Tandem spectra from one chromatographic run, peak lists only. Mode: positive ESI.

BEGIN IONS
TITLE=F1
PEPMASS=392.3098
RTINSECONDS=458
150.087 4
164.103 5
178.120 5
220.167 8
221.176 40
222.182 9
236.161 9
250.178 22
251.179 4
290.210 7
374.306 16
375.311 3
390.259 3
392.315 100
END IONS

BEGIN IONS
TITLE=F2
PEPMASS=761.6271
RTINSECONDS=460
98.067 8
105.080 8
150.090 8
220.935 14
221.176 14
259.135 9
261.212 8
277.197 8
374.310 15
390.260 12
390.287 8
392.315 100
393.319 19
701.999 8
END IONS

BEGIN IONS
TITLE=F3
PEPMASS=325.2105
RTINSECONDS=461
112.991 10
129.067 11
141.071 7
145.098 11
167.064 7
209.047 8
214.886 10
232.933 10
259.129 9
281.880 9
286.298 9
317.938 10
323.198 7
325.214 100
END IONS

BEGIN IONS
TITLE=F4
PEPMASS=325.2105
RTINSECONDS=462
161.140 8
162.974 6
211.897 10
219.208 6
235.150 6
282.285 6
286.306 8
303.274 7
305.249 6
307.262 5
323.152 7
323.284 7
325.215 100
END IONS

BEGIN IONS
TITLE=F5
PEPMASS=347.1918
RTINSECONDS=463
105.068 100
111.078 76
133.091 68
151.094 80
157.100 78
171.115 85
211.099 68
215.155 85
228.198 76
262.195 64
309.149 66
338.939 95
341.177 75
345.236 78
END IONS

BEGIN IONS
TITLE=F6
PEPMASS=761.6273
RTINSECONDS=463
177.126 5
192.138 6
222.135 6
251.188 5
261.164 5
262.177 44
347.188 11
373.196 6
374.306 7
375.302 7
392.314 100
393.319 13
487.233 5
489.185 5
END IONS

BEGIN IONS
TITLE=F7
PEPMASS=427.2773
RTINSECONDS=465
91.054 38
149.105 32
226.749 30
226.952 79
262.182 34
288.920 60
289.924 39
325.217 37
342.216 31
362.937 30
380.790 34
385.218 30
425.113 32
425.266 100
END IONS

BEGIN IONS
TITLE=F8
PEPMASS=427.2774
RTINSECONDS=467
288.919 6
303.160 4
304.270 3
325.209 3
350.059 3
374.809 4
379.238 3
385.187 5
389.075 3
403.161 3
407.151 3
425.264 6
425.312 3
427.281 100
END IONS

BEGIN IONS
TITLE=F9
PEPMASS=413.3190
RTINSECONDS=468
219.155 41
239.156 38
280.150 50
315.184 58
342.886 50
344.207 42
347.188 40
360.763 40
366.235 41
369.159 38
382.345 42
388.892 39
411.068 39
411.288 100
END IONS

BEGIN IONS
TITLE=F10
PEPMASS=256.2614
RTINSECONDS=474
102.093 8
108.095 8
170.016 5
172.174 8
186.188 7
195.917 6
213.922 5
215.044 8
216.137 8
217.033 7
231.006 6
237.181 6
240.883 7
256.264 100
END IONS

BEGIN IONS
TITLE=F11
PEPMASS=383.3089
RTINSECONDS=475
133.066 7
218.905 5
223.148 7
255.095 5
257.156 6
261.135 7
263.111 6
267.172 7
270.926 6
289.264 7
305.020 8
341.197 6
358.224 5
383.312 100
END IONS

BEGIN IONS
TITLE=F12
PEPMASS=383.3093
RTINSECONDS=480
105.068 8
160.121 7
175.150 6
179.145 6
191.178 6
233.125 6
271.238 6
289.251 17
290.254 6
299.160 7
309.251 6
364.299 6
381.252 10
383.313 100
END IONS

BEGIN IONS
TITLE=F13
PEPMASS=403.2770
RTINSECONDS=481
158.114 4
195.118 7
213.167 4
218.131 4
248.140 4
276.136 4
302.245 4
315.137 8
316.903 4
331.172 4
334.356 4
382.858 4
401.261 9
403.282 100
END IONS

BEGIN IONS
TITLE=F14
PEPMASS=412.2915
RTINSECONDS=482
99.055 10
203.142 9
226.943 8
250.022 7
261.150 7
273.181 8
359.234 7
367.291 7
376.321 100
377.323 20
393.241 9
394.358 12
396.420 7
412.295 44
END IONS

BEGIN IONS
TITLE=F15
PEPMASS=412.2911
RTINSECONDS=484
204.121 11
218.128 5
229.152 5
234.114 5
234.190 5
259.142 5
274.139 5
288.922 5
291.183 5
371.160 8
371.199 6
376.318 100
377.320 24
412.296 38
END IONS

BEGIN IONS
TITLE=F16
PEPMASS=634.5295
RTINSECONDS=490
123.070 8
158.967 9
248.746 8
286.124 7
304.260 72
305.266 12
306.266 9
351.252 8
353.205 11
353.267 100
354.266 39
355.194 8
362.926 12
568.163 9
END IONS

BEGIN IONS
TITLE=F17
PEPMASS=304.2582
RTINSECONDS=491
130.116 91
135.013 89
136.037 100
167.096 93
220.175 78
236.137 94
267.917 91
276.319 81
289.687 87
299.356 83
302.125 80
302.152 81
302.200 93
302.246 87
END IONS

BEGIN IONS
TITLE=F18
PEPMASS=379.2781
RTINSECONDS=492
140.142 7
163.147 7
219.114 6
267.110 6
305.262 6
311.270 7
329.238 8
330.141 6
338.242 6
349.225 7
371.223 6
376.316 10
377.774 6
379.283 100
END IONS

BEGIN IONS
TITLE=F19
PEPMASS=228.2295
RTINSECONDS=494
111.116 6
128.954 11
129.054 6
175.148 11
176.984 6
180.951 9
182.120 6
185.124 7
186.957 14
203.135 7
210.123 6
210.223 11
212.141 6
228.233 100
END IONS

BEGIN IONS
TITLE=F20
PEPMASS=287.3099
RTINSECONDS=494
113.135 76
156.104 65
159.904 56
174.033 55
192.144 49
202.167 63
220.936 85
227.886 70
229.216 79
238.981 100
285.179 55
285.334 65
END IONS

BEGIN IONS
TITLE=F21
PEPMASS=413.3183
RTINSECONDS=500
135.061 70
211.102 69
288.165 57
288.928 65
301.136 60
304.267 95
324.288 57
328.141 72
333.237 64
345.302 57
367.238 67
371.160 78
376.320 100
411.182 81
END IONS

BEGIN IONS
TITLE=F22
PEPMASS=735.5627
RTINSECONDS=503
287.195 8
288.925 6
311.122 6
376.318 13
377.309 9
379.282 100
380.283 59
381.283 9
454.347 6
483.041 6
483.334 6
563.243 6
687.040 6
733.454 7
END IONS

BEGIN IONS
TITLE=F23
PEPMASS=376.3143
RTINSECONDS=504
118.048 3
151.104 3
179.092 3
215.137 2
265.252 3
297.874 2
320.093 3
332.830 3
343.767 2
344.210 4
359.192 2
366.246 3
374.307 3
376.319 100
END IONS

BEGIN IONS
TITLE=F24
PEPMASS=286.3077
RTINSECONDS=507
99.112 7
100.054 5
117.096 5
217.080 4
220.941 4
224.906 4
227.066 4
242.898 5
243.233 6
253.021 6
271.077 5
284.195 4
284.303 4
286.312 100
END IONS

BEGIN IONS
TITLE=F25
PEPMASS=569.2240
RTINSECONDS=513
135.057 8
158.963 11
160.126 6
189.127 7
226.953 24
254.146 8
280.053 6
353.677 6
430.917 10
439.793 6
468.551 6
492.321 9
561.319 8
569.229 100
END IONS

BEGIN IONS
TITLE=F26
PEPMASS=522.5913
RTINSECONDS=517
264.168 35
270.317 100
328.383 33
386.177 40
412.200 42
432.846 36
461.171 32
472.891 38
481.382 42
488.368 42
519.328 55
519.455 32
520.395 39
520.563 38
END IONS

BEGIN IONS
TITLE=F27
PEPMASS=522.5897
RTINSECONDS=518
140.073 5
195.043 6
225.108 4
279.211 4
309.160 4
315.997 4
347.141 4
408.940 4
447.286 4
480.538 4
481.359 4
482.373 4
483.356 4
522.595 100
END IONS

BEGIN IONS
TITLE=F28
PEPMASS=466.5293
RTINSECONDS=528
165.092 4
177.160 4
226.948 3
239.149 3
242.289 4
351.258 4
376.320 4
397.267 4
419.279 4
430.913 4
441.324 4
463.304 4
464.223 3
466.533 100
END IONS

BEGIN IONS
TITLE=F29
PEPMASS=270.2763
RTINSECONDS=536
148.110 5
150.903 5
158.187 5
215.035 4
268.125 5
270.279 100
END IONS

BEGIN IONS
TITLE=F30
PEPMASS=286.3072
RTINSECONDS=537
102.087 4
156.186 4
168.064 5
177.034 3
216.116 4
220.934 4
239.982 4
240.914 4
243.010 4
250.126 5
268.303 4
284.292 15
284.331 6
286.310 100
END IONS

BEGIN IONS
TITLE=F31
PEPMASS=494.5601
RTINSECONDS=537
162.946 7
226.951 5
270.117 6
270.316 5
288.922 12
289.924 5
296.203 7
345.415 5
425.132 4
448.167 5
482.665 5
492.549 5
494.564 100
END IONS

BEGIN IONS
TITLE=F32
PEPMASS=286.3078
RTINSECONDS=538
139.032 40
141.166 33
197.075 37
204.108 36
213.099 37
253.150 29
266.905 46
268.301 75
271.326 30
274.693 41
284.294 100
284.333 39
END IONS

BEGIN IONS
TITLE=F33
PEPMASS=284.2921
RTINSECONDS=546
95.090 1
107.088 2
111.085 2
111.123 2
136.128 2
139.114 2
149.136 3
158.967 1
191.185 1
201.014 2
247.246 1
271.182 2
282.281 2
284.296 100
END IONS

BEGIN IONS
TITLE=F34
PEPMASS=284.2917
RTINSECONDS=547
111.119 100
116.110 80
122.104 81
135.050 73
141.126 73
186.006 71
191.180 69
199.168 79
205.195 66
232.931 73
241.163 83
241.208 66
247.238 67
265.269 69
END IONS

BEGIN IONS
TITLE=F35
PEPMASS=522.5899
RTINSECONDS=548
229.086 2
270.317 2
320.877 2
336.117 2
342.253 2
345.179 2
417.197 2
420.418 2
457.174 2
464.862 2
481.285 2
497.545 2
520.297 2
522.597 100
END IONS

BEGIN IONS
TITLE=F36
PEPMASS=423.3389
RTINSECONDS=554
220.948 7
254.194 6
288.921 22
389.269 6
400.158 6
421.306 6
423.345 100
END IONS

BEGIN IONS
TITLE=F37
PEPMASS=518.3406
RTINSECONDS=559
158.964 37
221.063 51
270.328 56
277.086 39
277.110 50
277.183 42
321.997 35
383.833 38
436.809 43
447.868 36
477.315 37
516.275 41
516.521 38
518.347 100
END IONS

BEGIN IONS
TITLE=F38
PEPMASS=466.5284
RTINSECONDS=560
135.050 4
137.098 3
215.257 4
242.286 6
243.291 3
353.269 3
423.329 3
425.346 3
466.535 100
END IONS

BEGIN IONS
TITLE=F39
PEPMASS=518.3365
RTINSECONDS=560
187.077 34
243.187 36
243.945 38
270.319 100
290.976 39
381.289 36
445.706 30
502.360 34
515.277 30
515.339 32
515.369 45
516.332 36
516.508 31
518.344 42
END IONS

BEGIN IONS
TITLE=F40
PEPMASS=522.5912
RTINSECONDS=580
229.176 1
247.173 1
270.321 2
271.316 1
385.359 1
388.859 2
408.957 1
450.336 1
462.826 1
479.270 1
484.357 1
489.811 1
520.578 1
522.598 100
END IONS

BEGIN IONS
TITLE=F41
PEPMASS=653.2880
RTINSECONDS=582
422.242 14
465.232 15
466.225 14
503.250 19
504.261 15
548.238 14
549.293 26
550.285 15
565.274 16
566.288 25
567.294 23
620.917 29
635.294 15
653.297 100
END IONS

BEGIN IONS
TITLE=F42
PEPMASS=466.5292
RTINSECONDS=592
133.982 60
135.048 57
161.140 69
187.096 60
226.955 68
242.297 69
243.283 100
248.131 58
332.210 58
355.896 57
386.791 60
405.828 58
430.922 61
455.270 62
END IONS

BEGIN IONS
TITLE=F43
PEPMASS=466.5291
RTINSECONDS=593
158.954 75
159.120 91
204.916 75
216.925 75
243.285 100
294.939 97
352.809 77
375.160 75
377.426 88
390.270 70
407.120 75
422.838 79
425.277 86
464.515 74
END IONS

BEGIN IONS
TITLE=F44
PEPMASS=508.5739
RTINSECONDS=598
226.952 12
254.149 8
256.298 7
270.335 8
307.287 7
317.251 8
320.856 8
402.854 7
431.158 8
487.803 8
499.358 8
505.372 9
506.289 9
508.579 100
END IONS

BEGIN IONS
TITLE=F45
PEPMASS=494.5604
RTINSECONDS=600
133.085 1
199.088 1
226.952 6
240.269 1
242.288 1
271.323 2
288.926 2
381.812 1
384.040 1
453.789 2
461.282 2
471.797 1
492.557 4
494.566 100
END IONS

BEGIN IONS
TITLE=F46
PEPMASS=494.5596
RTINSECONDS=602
175.955 23
226.953 100
233.104 19
241.273 20
270.315 28
288.926 52
326.251 20
332.819 19
362.924 32
430.889 20
453.354 19
469.871 22
491.372 26
492.551 28
END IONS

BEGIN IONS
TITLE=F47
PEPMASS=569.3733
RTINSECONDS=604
158.963 19
184.117 9
211.063 7
224.902 8
226.951 39
294.938 20
362.924 28
364.898 7
368.874 8
430.907 13
465.216 8
512.733 8
566.264 9
569.381 100
END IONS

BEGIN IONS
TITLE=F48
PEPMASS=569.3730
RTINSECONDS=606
129.051 7
158.965 15
226.950 43
267.988 9
362.928 22
363.920 11
430.910 23
431.927 9
446.309 8
495.264 7
506.815 7
515.297 7
566.405 10
569.378 100
END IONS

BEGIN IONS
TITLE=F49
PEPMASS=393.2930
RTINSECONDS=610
145.104 2
149.023 14
158.962 4
167.039 2
213.168 2
221.172 2
223.088 2
226.955 3
242.082 3
255.903 2
315.310 2
390.259 5
391.270 4
393.297 100
END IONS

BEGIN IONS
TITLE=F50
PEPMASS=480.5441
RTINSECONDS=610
158.971 5
224.872 5
226.951 5
228.264 4
242.296 6
255.305 5
273.108 5
413.271 8
414.282 4
432.915 6
441.316 5
477.353 6
480.547 100
END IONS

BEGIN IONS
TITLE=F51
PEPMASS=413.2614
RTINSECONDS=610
117.072 7
131.083 6
161.137 8
189.011 7
287.087 10
301.144 6
302.157 7
334.971 7
353.316 6
371.162 9
395.371 6
410.472 19
411.469 28
413.265 100
END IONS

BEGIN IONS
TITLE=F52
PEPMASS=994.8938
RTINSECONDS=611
146.123 6
226.949 11
303.856 7
350.859 6
385.299 7
406.954 7
432.977 7
448.878 7
514.914 7
522.595 100
523.596 56
524.603 47
524.637 8
540.205 7
END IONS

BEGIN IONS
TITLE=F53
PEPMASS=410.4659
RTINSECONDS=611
128.063 42
140.960 53
147.116 54
155.088 54
159.118 49
170.998 42
235.244 100
241.906 48
255.212 45
287.249 58
301.145 72
342.252 48
371.156 51
372.784 54
END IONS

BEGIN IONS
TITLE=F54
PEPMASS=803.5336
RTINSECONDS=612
158.960 9
226.952 13
265.132 6
301.144 8
305.917 5
393.291 6
410.473 11
413.266 100
413.357 7
414.272 18
430.921 6
632.442 5
737.516 6
803.536 5
END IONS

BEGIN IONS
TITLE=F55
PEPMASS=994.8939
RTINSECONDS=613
226.949 11
227.957 6
362.925 9
451.372 10
522.594 100
523.598 51
523.693 6
524.605 15
525.609 8
569.385 11
570.393 7
570.893 6
600.445 7
994.907 7
END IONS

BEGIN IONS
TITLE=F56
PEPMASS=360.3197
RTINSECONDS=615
158.967 11
178.988 6
226.953 22
228.954 6
263.121 5
263.234 6
266.073 6
293.207 5
358.235 4
358.284 6
360.324 100
END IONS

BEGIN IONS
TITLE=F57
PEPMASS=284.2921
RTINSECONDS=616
98.097 81
111.041 68
149.088 91
171.029 63
201.045 72
210.879 63
215.900 100
219.073 72
243.134 68
263.021 75
266.281 68
END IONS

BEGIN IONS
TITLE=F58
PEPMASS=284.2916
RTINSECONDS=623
135.101 4
136.058 3
266.293 4
267.256 3
268.308 3
284.295 100
END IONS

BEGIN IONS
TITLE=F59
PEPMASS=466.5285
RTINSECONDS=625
123.120 2
135.050 2
137.063 2
158.964 2
214.258 2
226.947 2
243.284 2
249.185 2
254.872 2
294.942 3
351.997 3
463.373 2
464.226 2
466.533 100
END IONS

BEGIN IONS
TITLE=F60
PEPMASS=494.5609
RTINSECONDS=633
111.114 1
135.010 1
135.116 1
158.962 1
226.953 5
254.147 1
271.311 1
288.923 2
381.907 2
451.357 1
475.254 1
489.812 2
492.548 3
494.564 100
END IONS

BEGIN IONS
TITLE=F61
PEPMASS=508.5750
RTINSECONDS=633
226.950 5
256.265 8
270.315 7
281.245 4
284.298 4
306.891 6
429.990 5
441.297 5
471.409 5
505.321 5
505.362 4
506.268 4
506.561 7
508.578 100
END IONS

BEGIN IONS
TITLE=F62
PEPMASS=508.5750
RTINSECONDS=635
122.056 3
226.961 8
238.909 3
240.283 3
252.880 4
256.302 3
257.301 3
270.311 3
301.204 3
306.898 3
308.893 3
380.167 3
506.561 11
508.580 100
END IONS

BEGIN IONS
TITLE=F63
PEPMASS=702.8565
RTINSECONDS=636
158.966 40
226.953 57
227.954 15
294.938 11
331.227 11
341.230 11
362.930 50
430.914 100
431.918 35
498.902 33
566.892 17
634.860 14
664.366 12
700.458 11
END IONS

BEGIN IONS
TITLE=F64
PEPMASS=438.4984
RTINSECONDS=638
199.156 7
243.942 8
265.084 8
268.305 6
270.317 5
303.157 5
324.194 7
340.392 3
371.170 5
436.246 5
436.340 6
436.501 5
438.504 100
END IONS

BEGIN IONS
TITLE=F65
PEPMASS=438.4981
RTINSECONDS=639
158.969 67
214.250 100
264.928 68
276.269 68
294.941 70
303.701 72
325.076 82
360.332 95
361.811 68
362.360 83
362.925 87
363.346 77
371.176 87
406.726 87
END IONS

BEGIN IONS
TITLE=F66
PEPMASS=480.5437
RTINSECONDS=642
158.964 3
170.098 3
170.987 3
174.939 3
226.953 5
242.285 3
242.926 3
255.285 3
256.293 3
365.803 3
441.299 10
442.303 3
478.471 3
480.549 100
END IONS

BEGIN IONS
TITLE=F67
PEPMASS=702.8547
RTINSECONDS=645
149.024 11
158.965 51
215.067 11
226.951 98
294.941 16
362.926 31
362.970 11
373.103 11
394.951 13
430.913 100
431.911 14
498.900 57
500.946 13
566.890 21
END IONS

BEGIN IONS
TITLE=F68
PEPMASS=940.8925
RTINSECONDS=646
226.951 40
228.956 9
277.113 10
334.167 11
352.804 11
362.928 15
363.934 9
508.943 9
522.597 100
523.597 49
525.611 9
566.886 11
634.874 10
762.792 10
END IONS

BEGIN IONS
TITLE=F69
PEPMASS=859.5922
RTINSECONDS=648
226.947 25
315.152 11
388.215 8
438.498 37
441.297 100
442.299 36
443.307 13
472.902 8
522.595 10
523.586 11
527.888 9
541.311 9
566.895 11
660.804 8
END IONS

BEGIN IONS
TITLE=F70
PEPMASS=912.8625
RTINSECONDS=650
158.969 9
226.953 21
227.954 9
242.916 9
362.926 8
441.301 11
451.294 8
472.933 8
494.256 11
494.566 100
495.570 48
502.886 8
608.880 11
826.688 9
END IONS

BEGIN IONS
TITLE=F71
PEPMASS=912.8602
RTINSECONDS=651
216.934 11
226.952 27
243.945 10
303.032 11
362.935 9
439.150 10
441.294 13
480.548 10
494.568 100
495.568 70
496.569 17
500.226 10
777.120 9
826.666 12
END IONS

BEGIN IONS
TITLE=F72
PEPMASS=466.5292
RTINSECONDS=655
184.894 7
226.950 10
252.878 7
294.254 7
350.800 7
352.786 7
352.810 7
401.114 6
431.778 7
463.369 6
464.235 7
464.517 7
464.776 8
466.535 100
END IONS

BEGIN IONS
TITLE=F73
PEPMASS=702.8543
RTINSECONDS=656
158.965 39
159.964 10
226.953 100
291.193 9
314.943 9
362.925 32
430.913 75
431.912 10
444.786 12
494.553 12
498.900 10
499.906 11
566.896 11
569.383 9
END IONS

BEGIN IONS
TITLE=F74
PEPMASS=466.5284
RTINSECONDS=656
158.962 7
219.099 7
226.949 5
284.812 6
284.856 6
331.216 6
351.803 6
362.930 6
366.913 5
425.346 5
447.383 6
464.517 13
464.664 7
466.534 100
END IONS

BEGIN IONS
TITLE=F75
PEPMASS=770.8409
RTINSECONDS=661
158.965 30
226.952 100
227.951 20
360.907 9
362.924 23
430.912 23
438.510 9
498.904 45
566.895 15
567.890 8
634.880 11
656.750 10
695.278 9
770.847 13
END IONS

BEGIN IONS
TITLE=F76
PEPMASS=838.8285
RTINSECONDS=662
158.965 26
226.952 100
294.939 36
362.928 34
430.915 37
432.916 11
441.298 18
442.305 15
566.888 57
567.881 11
634.877 25
702.864 65
703.849 14
770.848 14
END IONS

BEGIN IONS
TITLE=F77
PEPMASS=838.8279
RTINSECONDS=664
158.963 17
223.180 9
226.952 100
294.944 9
362.940 8
388.844 11
419.798 8
430.913 19
441.299 9
498.900 14
566.893 26
567.897 10
634.875 17
702.876 15
END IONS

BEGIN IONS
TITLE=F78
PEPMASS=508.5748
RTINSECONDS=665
142.156 4
230.930 5
240.880 4
256.303 7
270.324 5
284.290 4
284.316 5
387.895 4
441.300 38
459.863 4
469.986 4
471.796 5
506.570 6
508.582 100
END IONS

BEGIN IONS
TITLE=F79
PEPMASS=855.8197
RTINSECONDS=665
158.964 19
216.928 8
226.952 28
362.930 19
430.911 8
438.504 30
439.502 25
441.298 100
441.483 9
442.304 25
487.338 10
494.407 9
719.852 9
853.586 10
END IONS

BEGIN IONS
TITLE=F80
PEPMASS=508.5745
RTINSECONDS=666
189.172 4
226.947 6
284.291 4
290.791 3
306.891 3
366.916 3
372.165 3
374.882 4
439.151 3
441.300 9
442.298 6
453.795 4
506.560 4
508.580 100
END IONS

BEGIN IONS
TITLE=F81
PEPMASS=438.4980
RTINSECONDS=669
242.286 1
301.177 1
320.848 1
321.863 3
325.201 1
361.330 1
371.160 1
371.318 1
375.321 1
394.440 1
435.229 1
435.278 2
436.361 2
438.503 100
END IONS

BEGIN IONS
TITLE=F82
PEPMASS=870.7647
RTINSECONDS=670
158.965 13
226.951 100
362.930 34
430.913 31
442.797 12
446.970 14
452.516 18
455.256 12
566.887 14
599.786 11
634.870 15
703.867 12
730.263 12
838.817 12
END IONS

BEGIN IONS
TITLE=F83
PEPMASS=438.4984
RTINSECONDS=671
158.961 1
214.252 2
226.952 2
234.951 1
242.287 2
254.883 2
261.100 1
362.917 2
371.163 2
386.242 2
406.268 2
408.678 1
433.860 1
438.503 100
END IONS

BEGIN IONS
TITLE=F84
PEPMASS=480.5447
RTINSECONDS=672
174.942 4
228.949 4
252.870 3
254.280 5
256.294 3
336.805 4
365.807 3
371.167 4
441.297 28
442.300 11
443.316 4
478.383 3
478.888 3
480.547 100
END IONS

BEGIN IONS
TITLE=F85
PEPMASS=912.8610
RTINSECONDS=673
226.949 22
298.966 8
329.254 7
422.917 8
438.368 7
494.566 100
495.568 72
496.570 13
532.690 8
566.889 8
673.525 8
828.327 7
878.800 7
910.844 7
END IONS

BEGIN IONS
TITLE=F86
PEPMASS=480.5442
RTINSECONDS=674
154.160 5
216.920 4
226.956 9
270.323 5
282.319 5
366.924 4
441.297 40
442.303 12
443.301 4
445.776 5
466.158 5
478.237 4
478.307 5
480.550 100
END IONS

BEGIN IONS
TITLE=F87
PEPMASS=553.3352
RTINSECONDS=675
226.949 5
243.936 8
310.113 5
349.177 5
420.884 5
441.217 13
441.313 5
442.214 9
497.279 100
497.818 5
498.286 41
499.292 14
538.304 10
550.623 7
END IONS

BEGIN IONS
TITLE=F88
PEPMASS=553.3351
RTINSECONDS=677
111.123 4
235.050 4
254.278 5
352.917 4
410.742 4
441.221 8
442.228 6
443.209 4
497.281 100
498.283 50
499.289 18
515.322 4
539.309 5
551.368 4
END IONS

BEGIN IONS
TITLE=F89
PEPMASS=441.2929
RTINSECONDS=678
158.961 4
163.073 4
208.208 4
214.256 4
242.287 4
272.323 4
336.087 4
336.934 4
411.790 4
438.373 5
438.503 62
438.786 5
439.506 29
441.298 100
END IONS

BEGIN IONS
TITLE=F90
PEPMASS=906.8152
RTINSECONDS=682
158.967 10
226.952 100
227.957 13
294.949 10
362.924 46
430.910 35
440.534 11
494.564 19
566.884 13
634.876 16
702.864 25
705.864 10
770.847 32
771.842 10
END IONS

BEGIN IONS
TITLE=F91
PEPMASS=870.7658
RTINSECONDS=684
199.097 11
226.951 100
227.958 9
329.248 16
362.926 18
430.916 22
438.515 10
465.217 14
498.902 18
550.944 9
566.884 35
802.792 9
838.834 11
867.569 9
END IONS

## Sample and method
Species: Cyanobacteria
Mass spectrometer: maXis
Study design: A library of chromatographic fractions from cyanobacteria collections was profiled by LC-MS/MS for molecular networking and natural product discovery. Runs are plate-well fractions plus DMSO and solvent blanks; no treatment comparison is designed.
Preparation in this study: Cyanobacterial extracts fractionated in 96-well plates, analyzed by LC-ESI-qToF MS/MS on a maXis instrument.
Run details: method: LC-ESI-qToF MS/MS, maXis
Dataset: Cyanobacteria
